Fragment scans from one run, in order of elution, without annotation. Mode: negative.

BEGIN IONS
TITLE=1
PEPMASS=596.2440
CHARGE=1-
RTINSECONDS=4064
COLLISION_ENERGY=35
222.9508 7
241.0403 48
248.1261 13
272.2322 12
287.0805 12
310.1395 100
323.2455 19
331.1727 7
336.1073 12
346.1420 22
354.2165 52
516.3398 16
520.2231 12
534.4308 7
552.2838 23
564.0789 18
577.1344 6
578.5003 7
END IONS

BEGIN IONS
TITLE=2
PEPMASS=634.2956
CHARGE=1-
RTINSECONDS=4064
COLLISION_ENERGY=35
179.1332 4
210.1555 4
211.2274 2
254.1413 23
255.0517 8
272.1335 100
273.1572 35
359.3627 2
361.1492 17
362.4174 12
449.2357 2
464.8903 4
506.2148 2
575.3701 6
589.3272 7
591.2172 8
607.8001 3
616.6990 4
END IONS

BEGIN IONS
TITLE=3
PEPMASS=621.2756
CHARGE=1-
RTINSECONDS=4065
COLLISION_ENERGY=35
197.1391 4
214.1278 4
233.1042 7
277.2136 4
307.2199 7
313.2416 5
325.1731 60
343.1990 11
361.2170 100
379.2535 97
412.7225 4
455.1978 4
525.2525 14
541.3411 9
559.0981 4
577.2834 41
585.4659 10
603.3849 14
END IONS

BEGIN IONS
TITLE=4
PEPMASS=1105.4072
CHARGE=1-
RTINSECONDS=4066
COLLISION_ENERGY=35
712.5735 4
713.3672 16
725.3960 11
767.4780 3
861.4966 14
875.5054 3
891.4760 17
909.3638 57
911.2218 4
923.3978 6
929.4496 6
945.2629 3
963.3265 24
1009.4225 6
1039.4343 13
1057.3623 100
1069.5105 18
1087.3777 95
END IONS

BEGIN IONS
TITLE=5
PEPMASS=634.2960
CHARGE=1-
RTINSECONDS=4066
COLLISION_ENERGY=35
210.1133 4
254.1163 25
272.0823 100
273.2501 2
308.1769 5
361.3589 23
616.3338 4
END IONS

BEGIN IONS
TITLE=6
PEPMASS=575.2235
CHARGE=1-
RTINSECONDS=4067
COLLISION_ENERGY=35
284.2101 5
363.3952 3
369.2114 5
395.4624 4
401.3099 24
409.4622 2
413.2134 15
423.9461 2
453.2346 5
457.2194 100
467.4479 4
483.1573 2
487.3691 5
503.2025 4
513.2247 12
531.3134 20
539.1956 3
557.1667 28
END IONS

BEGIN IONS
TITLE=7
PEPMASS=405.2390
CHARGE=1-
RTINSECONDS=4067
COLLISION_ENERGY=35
341.3074 8
343.3995 11
359.3166 100
387.2581 3
END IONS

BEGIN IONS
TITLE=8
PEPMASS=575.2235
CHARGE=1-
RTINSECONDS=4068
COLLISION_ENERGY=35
357.2249 3
369.2319 3
401.3087 20
413.2327 13
439.3126 7
453.0900 2
457.2054 100
469.2503 3
487.3431 3
503.2874 7
513.3344 6
531.3860 18
539.4936 2
557.1494 16
558.2643 2
END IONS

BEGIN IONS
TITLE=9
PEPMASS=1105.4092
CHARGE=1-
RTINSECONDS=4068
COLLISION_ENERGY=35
712.6000 4
713.3687 21
725.4362 8
861.5035 12
891.4570 17
908.8519 10
909.5054 47
911.3716 4
915.4579 5
923.4331 9
929.4465 7
945.4502 4
963.4303 25
1009.3585 4
1039.6376 10
1057.4431 100
1069.3644 14
1087.3038 99
END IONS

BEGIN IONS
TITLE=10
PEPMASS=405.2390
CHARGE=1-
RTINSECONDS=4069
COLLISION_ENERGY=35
341.2478 5
343.2559 7
359.2557 100
361.1570 3
387.3665 3
END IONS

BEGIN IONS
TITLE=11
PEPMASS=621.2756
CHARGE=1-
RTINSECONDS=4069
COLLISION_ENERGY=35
198.0867 8
215.1622 12
325.1659 40
326.2524 32
343.2598 11
361.1906 87
362.1782 38
379.1296 100
380.2499 65
414.2205 7
525.5214 12
575.5451 14
577.3292 19
578.3069 48
578.9092 9
585.3741 7
586.4380 20
604.4018 10
END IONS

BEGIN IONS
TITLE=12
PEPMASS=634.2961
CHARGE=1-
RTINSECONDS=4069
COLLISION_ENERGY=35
179.1905 3
210.1972 2
254.1265 33
272.1736 100
273.1579 3
308.0767 4
361.3142 21
480.5326 2
572.1690 3
590.4592 3
598.2309 2
616.3130 7
END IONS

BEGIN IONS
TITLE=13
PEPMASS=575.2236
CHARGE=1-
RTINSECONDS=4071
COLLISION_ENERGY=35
363.2754 2
369.2720 2
385.2122 3
401.1581 29
413.3292 13
439.2042 10
453.4468 6
457.2001 100
471.3589 3
503.3536 5
513.3417 5
531.3807 22
557.1723 22
END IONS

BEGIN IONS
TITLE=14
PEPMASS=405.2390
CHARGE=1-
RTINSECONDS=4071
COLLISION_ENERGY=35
341.4190 4
343.3871 7
359.3170 100
387.4357 5
END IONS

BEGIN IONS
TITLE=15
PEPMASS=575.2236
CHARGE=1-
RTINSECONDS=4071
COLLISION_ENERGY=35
290.9599 3
303.3689 3
401.2327 4
402.2731 22
413.2037 3
414.3545 15
439.2791 6
440.2614 12
453.2810 4
457.2408 47
458.2469 100
504.4515 4
513.5641 3
514.2914 10
531.3924 5
532.3340 18
557.3948 8
558.2528 19
END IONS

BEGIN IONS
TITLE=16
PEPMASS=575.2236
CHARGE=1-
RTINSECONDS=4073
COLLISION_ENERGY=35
386.2880 4
395.4364 4
401.1716 4
402.3521 29
413.2927 13
414.3946 20
431.2323 3
439.3385 10
440.1935 9
454.4700 5
457.2348 91
458.3527 100
504.1955 4
514.1887 8
531.4554 15
532.4362 16
557.2453 5
558.3408 26
END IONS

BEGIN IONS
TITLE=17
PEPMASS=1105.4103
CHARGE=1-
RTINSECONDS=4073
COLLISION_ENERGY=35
713.3840 31
714.3380 27
726.4789 11
861.4330 11
862.3552 16
892.3936 13
909.3336 61
910.3234 52
923.3682 9
924.3276 9
963.4023 25
964.4427 28
1039.4423 10
1057.3394 63
1058.3624 100
1070.4713 29
1087.4192 85
1088.3593 100
END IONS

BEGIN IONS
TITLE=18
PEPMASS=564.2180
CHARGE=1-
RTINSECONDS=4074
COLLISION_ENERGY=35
217.1266 13
242.2067 9
254.1901 21
270.0379 11
272.1849 17
306.1798 46
308.1439 100
386.8045 9
437.4258 15
445.9670 11
469.4985 18
470.3972 22
502.5247 9
520.2195 12
522.2040 30
528.3171 14
546.9167 23
548.0478 31
END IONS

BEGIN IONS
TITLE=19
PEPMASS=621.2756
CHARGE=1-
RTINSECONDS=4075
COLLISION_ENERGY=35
198.0664 9
308.2481 10
325.2603 71
326.2169 17
343.1555 16
344.3050 17
361.1812 70
362.2421 50
379.2767 60
380.2921 100
455.2733 17
526.0112 12
542.3021 13
575.4112 16
577.8496 28
578.5082 23
591.2599 12
603.3260 11
END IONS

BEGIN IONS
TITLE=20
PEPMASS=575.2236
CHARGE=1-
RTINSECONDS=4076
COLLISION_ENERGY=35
396.4283 3
401.2531 10
402.3401 33
413.4271 5
414.2311 11
439.3133 5
440.2592 8
453.4983 4
454.3920 4
457.3385 83
458.2512 100
513.3044 5
514.3786 8
531.3925 11
532.4140 10
557.5323 15
558.1967 25
559.5759 3
END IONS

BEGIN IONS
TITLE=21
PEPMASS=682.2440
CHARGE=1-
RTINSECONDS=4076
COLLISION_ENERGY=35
254.0622 3
272.1717 3
274.1111 2
290.1438 5
308.1617 14
334.2482 12
352.2281 6
370.2617 8
388.1222 83
406.0966 96
424.2450 100
553.3052 3
646.3316 13
664.1202 31
END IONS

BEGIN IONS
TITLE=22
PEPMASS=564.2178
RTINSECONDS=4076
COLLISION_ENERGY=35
264.0331 8
269.0407 47
270.1712 100
282.0763 4
306.2582 8
391.2532 9
396.2676 7
414.3217 5
431.0864 7
432.2408 38
441.3346 5
468.4215 5
484.3898 6
518.3959 5
520.5195 19
528.0173 4
546.3315 57
547.6899 4
END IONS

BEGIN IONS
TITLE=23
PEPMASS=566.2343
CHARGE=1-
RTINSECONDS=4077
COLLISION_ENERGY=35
254.1496 24
268.9731 24
272.1801 24
306.0167 25
308.1605 100
324.1631 12
364.2504 10
423.3035 9
469.4591 34
470.5464 26
494.1242 13
520.3752 33
522.1332 23
528.2592 20
530.4244 30
545.5895 26
546.6859 23
548.2473 34
END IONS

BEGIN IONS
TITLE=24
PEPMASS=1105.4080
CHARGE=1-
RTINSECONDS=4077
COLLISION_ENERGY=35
713.2739 23
714.3541 22
726.3115 7
861.3937 6
862.5166 8
891.8319 8
909.5471 22
910.4418 37
924.2509 7
963.5939 8
964.4462 10
1040.5337 17
1057.2042 24
1058.4547 90
1069.7939 6
1070.4766 9
1087.2571 21
1088.3760 100
END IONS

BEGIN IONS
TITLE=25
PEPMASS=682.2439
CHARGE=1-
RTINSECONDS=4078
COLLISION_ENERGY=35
254.1132 3
274.2502 3
287.0083 2
290.1772 6
308.1133 14
334.2975 8
352.1741 8
370.1548 8
388.1127 80
406.2030 96
424.1431 100
646.2820 13
664.1559 29
END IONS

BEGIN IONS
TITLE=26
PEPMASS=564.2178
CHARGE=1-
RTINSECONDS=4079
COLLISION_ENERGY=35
188.0129 5
220.9622 5
269.0528 76
270.1679 100
270.9753 8
286.0861 5
340.0449 4
366.1055 5
383.7183 7
431.1603 12
432.1660 14
466.5194 4
474.2931 4
484.4901 7
502.6049 9
520.1660 22
528.3121 8
546.3069 54
END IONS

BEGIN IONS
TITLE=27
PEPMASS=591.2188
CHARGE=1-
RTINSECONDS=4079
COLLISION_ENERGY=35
312.1221 12
351.2328 9
373.3770 4
385.2101 8
397.3126 45
411.2490 20
417.1973 23
429.3535 9
441.1880 100
454.9941 8
459.4089 4
473.0764 16
475.4157 5
529.1501 11
545.3618 9
546.2145 5
547.3779 10
573.3054 9
END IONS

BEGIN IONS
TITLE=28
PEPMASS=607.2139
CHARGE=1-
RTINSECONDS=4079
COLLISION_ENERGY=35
211.1072 17
262.9968 10
269.0942 11
270.1009 13
279.3059 11
381.2950 13
444.7176 12
445.3405 97
462.2674 12
471.1465 23
489.3406 35
545.2526 10
561.1989 17
563.4052 100
564.4269 19
565.3251 19
588.2747 10
589.2087 25
END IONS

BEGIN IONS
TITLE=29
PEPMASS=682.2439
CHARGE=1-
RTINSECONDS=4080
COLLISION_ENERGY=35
308.1204 19
309.1700 5
334.1716 11
335.1462 6
352.1400 10
370.0684 6
388.2284 65
389.1664 37
406.0995 88
407.1140 38
424.2021 100
425.1893 47
505.1896 6
566.5739 5
637.0688 5
647.3622 11
664.1470 20
665.2429 43
END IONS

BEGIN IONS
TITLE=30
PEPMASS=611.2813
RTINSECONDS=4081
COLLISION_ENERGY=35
255.1432 27
331.4119 53
348.2614 54
352.4047 40
353.3431 25
415.3500 57
431.3055 58
481.3251 28
497.4835 40
505.0610 36
520.4700 26
539.3265 44
550.2202 46
551.2977 36
557.6465 37
565.0084 100
567.6743 36
593.2460 73
END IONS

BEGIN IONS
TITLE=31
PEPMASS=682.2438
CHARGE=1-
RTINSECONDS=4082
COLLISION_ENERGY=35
254.0001 4
274.2095 4
308.0768 13
309.1292 7
334.2107 8
352.2943 6
388.1130 71
389.1943 48
406.0974 96
407.2040 56
424.1735 100
425.2552 72
430.4355 5
554.2586 7
566.5670 5
647.2226 17
664.2186 19
665.2621 45
END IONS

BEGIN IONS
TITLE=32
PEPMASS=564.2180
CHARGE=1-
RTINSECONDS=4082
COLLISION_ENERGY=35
269.0382 75
270.0771 100
311.9834 7
376.4546 8
397.3365 4
409.4879 5
418.4891 4
428.4418 7
431.3430 14
432.1989 12
433.1915 4
448.7413 4
459.2811 4
463.2306 4
517.6862 9
520.2374 12
528.3098 4
546.3159 34
END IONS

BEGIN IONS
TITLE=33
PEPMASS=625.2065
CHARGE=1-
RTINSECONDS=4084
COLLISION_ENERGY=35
229.0997 3
326.1987 4
341.1508 100
351.2716 3
352.3665 2
353.1659 6
367.2097 99
384.9712 5
446.2642 3
461.2400 97
505.1823 55
END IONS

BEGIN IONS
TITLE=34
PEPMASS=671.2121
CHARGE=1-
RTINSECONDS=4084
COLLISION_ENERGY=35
274.1198 18
299.9762 28
341.2510 24
353.0920 29
484.5748 51
493.2742 21
539.8070 23
541.1288 18
542.1104 26
570.4256 24
575.3825 30
613.6519 24
617.2970 27
624.9218 18
627.4884 100
634.8812 29
648.8361 23
653.4026 34
END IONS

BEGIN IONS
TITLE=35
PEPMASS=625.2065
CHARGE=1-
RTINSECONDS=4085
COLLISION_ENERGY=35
229.0236 2
326.2125 3
327.1578 2
341.1862 100
342.3087 19
353.2776 5
367.1622 99
368.1927 25
385.1760 3
446.2565 4
461.2664 92
462.3357 21
505.2005 60
506.2585 16
610.2877 2
END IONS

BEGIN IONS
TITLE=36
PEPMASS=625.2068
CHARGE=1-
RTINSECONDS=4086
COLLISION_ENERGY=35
229.0372 3
326.2503 4
341.1734 98
352.2598 2
353.1908 4
367.1574 100
385.0349 5
446.3406 2
461.2543 80
505.1904 55
END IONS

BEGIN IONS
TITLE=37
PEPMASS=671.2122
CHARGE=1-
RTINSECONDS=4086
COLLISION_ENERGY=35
341.2183 32
343.2785 27
413.3139 36
480.7043 77
484.8560 32
487.3078 18
500.6588 25
503.2798 18
546.9999 22
575.3008 32
582.5961 19
608.4639 100
617.3907 24
621.4226 18
625.2684 41
627.3590 22
635.0662 20
653.0563 36
END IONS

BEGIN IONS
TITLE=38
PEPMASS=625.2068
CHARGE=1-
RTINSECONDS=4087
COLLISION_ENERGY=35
229.0574 3
297.2208 2
326.1568 4
327.2128 2
341.1844 100
342.2016 18
352.1855 2
353.2452 8
367.1728 95
368.2405 19
385.0394 5
446.3325 4
461.2374 90
462.3480 25
505.2075 62
506.2051 15
610.3627 2
END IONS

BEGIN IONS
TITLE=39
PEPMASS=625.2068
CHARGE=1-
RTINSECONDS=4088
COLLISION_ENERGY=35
326.0911 4
341.2429 95
353.1617 4
367.1838 100
385.1124 3
446.2597 4
461.2516 87
505.2321 49
610.2482 2
END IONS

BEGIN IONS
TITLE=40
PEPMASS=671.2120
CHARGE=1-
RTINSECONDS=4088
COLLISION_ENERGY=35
255.2445 18
307.0327 25
308.0023 19
328.3459 21
377.4003 24
423.1110 15
491.3543 23
533.3799 18
535.1270 24
575.4898 36
598.9579 13
606.3117 17
609.1113 16
622.3786 14
625.5009 34
626.7271 73
635.2341 40
653.2388 100
END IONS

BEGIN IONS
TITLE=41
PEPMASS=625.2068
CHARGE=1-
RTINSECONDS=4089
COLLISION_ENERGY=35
228.9930 3
297.1352 2
326.1475 6
341.1531 99
342.2551 22
352.2698 2
353.2052 8
367.1488 100
368.1662 21
384.9860 4
446.2542 4
447.3315 3
461.2205 92
462.3189 25
505.1724 69
506.2693 19
610.1486 3
END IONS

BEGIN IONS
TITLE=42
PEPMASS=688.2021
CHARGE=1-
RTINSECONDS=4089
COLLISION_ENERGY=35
625.2863 100
END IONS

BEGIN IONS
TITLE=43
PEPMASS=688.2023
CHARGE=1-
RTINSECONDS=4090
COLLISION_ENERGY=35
625.3350 100
END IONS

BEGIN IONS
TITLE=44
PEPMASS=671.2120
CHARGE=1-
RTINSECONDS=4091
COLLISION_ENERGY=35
308.1176 37
351.4326 21
461.3560 16
475.2932 17
534.3273 31
535.3707 11
575.5687 39
576.6271 11
578.8486 16
592.5710 9
594.5839 9
596.6616 34
611.3273 10
636.0632 22
640.2958 100
641.3918 26
653.0809 11
654.2643 57
END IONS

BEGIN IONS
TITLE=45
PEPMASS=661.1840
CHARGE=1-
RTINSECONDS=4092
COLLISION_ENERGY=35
625.3463 100
END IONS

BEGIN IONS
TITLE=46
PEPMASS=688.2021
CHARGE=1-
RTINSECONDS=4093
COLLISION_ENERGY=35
625.2666 100
END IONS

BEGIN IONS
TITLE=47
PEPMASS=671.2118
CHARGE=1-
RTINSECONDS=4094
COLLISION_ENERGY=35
308.1371 69
327.9141 37
460.0178 36
465.2042 32
496.4477 32
513.9876 36
519.7241 24
522.0085 69
528.4276 59
533.0242 39
575.7802 99
582.4243 36
607.6241 35
609.9139 100
613.0167 33
626.4383 79
640.1089 33
655.4331 56
END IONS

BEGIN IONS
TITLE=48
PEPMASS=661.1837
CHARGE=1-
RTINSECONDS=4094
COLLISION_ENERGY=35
625.2858 100
END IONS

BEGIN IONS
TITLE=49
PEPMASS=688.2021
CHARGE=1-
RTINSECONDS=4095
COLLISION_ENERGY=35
625.3167 30
626.3253 100
END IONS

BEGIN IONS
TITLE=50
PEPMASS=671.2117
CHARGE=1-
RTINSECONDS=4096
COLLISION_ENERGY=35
317.2155 75
323.0659 17
472.3957 34
483.5226 41
509.9824 59
543.3033 23
548.1866 25
552.9174 34
575.5932 28
590.2924 17
600.0480 19
626.2440 100
627.9484 69
637.5276 27
640.4262 27
642.3588 19
653.4536 40
654.6009 99
END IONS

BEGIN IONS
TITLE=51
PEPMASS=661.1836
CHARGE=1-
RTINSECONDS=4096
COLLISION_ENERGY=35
625.2735 100
END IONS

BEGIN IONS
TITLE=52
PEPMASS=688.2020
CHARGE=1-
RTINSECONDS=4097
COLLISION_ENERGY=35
625.3281 47
626.3005 100
END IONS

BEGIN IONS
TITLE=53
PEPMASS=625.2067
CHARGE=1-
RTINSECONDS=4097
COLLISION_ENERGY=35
341.1488 72
342.1864 82
343.2866 12
353.2562 5
354.2008 4
367.1965 64
368.1570 80
369.2084 17
385.2251 2
386.1888 2
447.3076 3
461.2369 31
462.2322 100
463.2760 20
505.1817 22
506.1622 69
507.1017 14
611.2386 4
END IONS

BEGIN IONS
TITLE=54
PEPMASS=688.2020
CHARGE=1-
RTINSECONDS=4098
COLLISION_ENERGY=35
581.0960 2
625.4142 36
626.3097 100
657.2375 3
END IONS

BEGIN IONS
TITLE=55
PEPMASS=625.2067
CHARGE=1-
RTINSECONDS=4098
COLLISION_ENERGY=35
327.2167 4
341.2426 76
342.1921 91
343.2811 14
353.2455 6
354.2305 5
367.1647 69
368.1479 82
369.1931 13
385.9974 4
446.3004 3
447.2321 4
461.3924 47
462.2725 100
463.3391 16
505.3531 33
506.1906 68
507.0881 13
END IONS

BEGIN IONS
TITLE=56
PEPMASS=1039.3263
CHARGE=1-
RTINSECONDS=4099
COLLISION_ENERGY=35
311.2463 10
507.2717 5
519.0792 2
533.2893 4
537.2235 7
551.2263 6
683.2520 8
687.4860 2
713.3455 3
727.2820 100
845.3704 7
863.2880 79
871.4651 5
887.3029 2
END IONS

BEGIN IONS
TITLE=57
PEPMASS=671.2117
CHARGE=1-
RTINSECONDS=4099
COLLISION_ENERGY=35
317.2089 36
322.9724 22
379.0853 17
399.2493 23
478.5811 35
487.8968 62
493.3344 13
506.4415 12
516.0649 41
522.3659 23
553.0550 15
572.5428 73
577.4091 14
578.3442 21
626.9260 52
629.2090 100
655.4875 39
658.1823 54
END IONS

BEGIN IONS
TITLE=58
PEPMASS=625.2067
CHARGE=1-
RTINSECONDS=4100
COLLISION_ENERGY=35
229.0945 3
326.2182 3
341.1761 62
342.2101 73
343.2751 10
353.1393 5
354.2331 5
367.1476 57
368.1652 76
369.1594 14
386.1096 3
461.2685 39
462.2692 100
463.2721 17
505.2464 20
506.1732 65
507.2698 10
611.2770 3
END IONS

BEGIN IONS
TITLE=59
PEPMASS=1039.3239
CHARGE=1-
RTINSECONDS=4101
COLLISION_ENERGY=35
311.0871 7
429.1166 2
501.2811 3
503.3828 2
515.3738 3
519.1818 3
533.0580 3
537.3475 8
551.2371 10
665.4293 3
687.2697 6
713.1836 3
727.3849 100
845.1514 5
863.3823 81
871.3112 3
889.3547 3
1010.9899 2
END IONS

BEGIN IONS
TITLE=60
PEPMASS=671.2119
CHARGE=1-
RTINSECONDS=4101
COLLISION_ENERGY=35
274.2021 29
290.1371 32
308.3391 78
311.2144 39
495.2676 36
501.7617 33
519.3245 42
582.9034 38
588.9418 60
605.2249 30
622.2518 64
627.3831 100
629.1216 57
630.1174 32
640.5803 71
642.6066 31
654.4012 82
656.5924 30
END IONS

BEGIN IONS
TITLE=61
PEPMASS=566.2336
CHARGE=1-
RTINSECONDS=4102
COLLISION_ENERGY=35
216.8441 21
270.0686 20
272.0682 23
307.7797 100
324.1251 40
397.0959 16
468.2743 32
469.4796 27
470.4242 42
484.3414 25
519.4756 17
520.1566 35
522.3173 47
528.4641 21
530.3649 20
544.0010 16
548.3849 27
549.5122 47
END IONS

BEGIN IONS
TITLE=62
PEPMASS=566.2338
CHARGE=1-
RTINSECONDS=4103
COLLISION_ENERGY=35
199.9822 34
306.0671 80
308.0631 87
402.4634 20
424.1887 15
427.3969 43
434.2130 27
444.2299 23
447.9485 16
469.3234 100
470.2609 88
480.5380 49
504.2955 25
520.0124 68
522.1843 81
529.4769 17
534.3042 21
548.0707 39
END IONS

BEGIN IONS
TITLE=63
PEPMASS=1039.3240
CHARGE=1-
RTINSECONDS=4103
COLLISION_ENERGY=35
311.1610 8
371.1312 2
501.3007 5
503.4705 3
507.0856 2
533.0082 6
537.2864 3
551.3381 8
683.4099 5
709.3911 4
713.2405 7
727.3171 100
845.2064 9
859.2062 2
863.3306 84
871.1654 4
889.2184 3
928.3209 3
END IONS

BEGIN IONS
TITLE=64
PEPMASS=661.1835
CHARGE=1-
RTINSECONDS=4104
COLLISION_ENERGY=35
616.2137 3
625.6761 8
626.3084 100
END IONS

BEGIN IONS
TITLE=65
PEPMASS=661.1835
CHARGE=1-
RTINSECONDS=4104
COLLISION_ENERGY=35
405.3527 3
617.2208 4
625.3463 100
626.4554 4
627.3161 29
645.3399 3
END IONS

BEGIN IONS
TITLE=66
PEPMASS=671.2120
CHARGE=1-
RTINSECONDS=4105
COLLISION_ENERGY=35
197.1338 26
289.3315 36
308.1789 51
364.2879 100
381.2369 33
590.8370 27
592.0966 33
626.8932 66
629.5210 63
637.0285 47
638.3381 26
641.4299 44
646.7656 34
649.5309 39
651.2619 28
654.9142 58
655.9822 55
667.3131 62
END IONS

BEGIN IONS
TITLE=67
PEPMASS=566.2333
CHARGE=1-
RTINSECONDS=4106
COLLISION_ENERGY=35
179.0684 17
254.1026 16
272.1237 100
292.9886 32
305.9444 64
308.1724 78
364.4063 26
399.3865 37
437.3506 24
469.3335 76
470.2888 91
486.1556 29
520.1276 34
521.6489 18
522.7641 39
545.8104 87
546.6425 16
548.1432 88
END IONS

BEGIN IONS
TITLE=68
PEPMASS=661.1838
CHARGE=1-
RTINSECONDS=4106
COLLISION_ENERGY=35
618.5211 2
625.0886 2
626.2761 100
END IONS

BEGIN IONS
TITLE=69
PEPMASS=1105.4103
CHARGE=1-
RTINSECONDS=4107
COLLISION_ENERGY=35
699.4193 3
712.9321 6
713.5618 18
727.5744 4
733.2806 3
767.4705 3
769.2288 3
861.4536 10
891.4427 4
909.3529 30
923.4437 8
963.4650 39
1057.3801 29
1069.4615 13
1087.3710 100
END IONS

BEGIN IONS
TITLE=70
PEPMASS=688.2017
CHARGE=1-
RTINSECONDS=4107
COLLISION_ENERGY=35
296.3156 8
482.7457 5
484.4970 12
518.3115 9
560.9973 13
593.5324 13
595.2783 12
614.6799 7
622.1949 6
623.7342 18
626.3834 58
627.3715 100
630.6529 20
644.3254 9
646.1934 20
654.0334 6
662.5407 10
672.7332 7
END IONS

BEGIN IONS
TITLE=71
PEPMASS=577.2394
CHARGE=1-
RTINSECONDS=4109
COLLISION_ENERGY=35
302.1975 46
316.3663 10
342.2791 9
361.3199 100
373.2369 18
376.2841 19
385.3610 16
388.3676 20
403.3080 8
406.3386 17
441.4318 8
448.1183 23
453.2313 11
459.1629 14
471.2917 14
515.1368 10
517.1889 59
533.2597 43
END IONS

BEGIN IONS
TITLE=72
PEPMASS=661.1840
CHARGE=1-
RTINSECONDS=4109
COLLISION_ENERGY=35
624.2796 2
626.1957 100
END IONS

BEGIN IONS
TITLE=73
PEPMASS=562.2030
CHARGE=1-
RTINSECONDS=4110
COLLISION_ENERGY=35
269.0568 100
308.1917 29
385.4363 5
418.2602 7
420.3679 9
431.1357 24
452.1290 7
464.2873 9
469.1835 7
474.2603 11
481.2642 6
482.3627 22
500.3315 16
508.4017 9
518.1525 41
526.2822 18
543.9278 60
544.5314 36
END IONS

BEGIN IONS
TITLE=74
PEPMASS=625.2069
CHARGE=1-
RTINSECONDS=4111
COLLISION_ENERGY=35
281.2183 3
282.1717 8
297.1057 3
341.1036 26
353.2289 4
367.2441 24
429.2618 5
461.2455 100
505.2378 21
END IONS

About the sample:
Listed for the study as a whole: Petroselinum crispum, blank sample
Acquired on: LTQ-FT (Thermo Fisher Scientific)
Sample: tissue: root; cultivar: Paramount; organism: Petroselinum crispum; treatment: cultivation shelf grown, 34S labeled
Title: LC-MS analysis of parsley
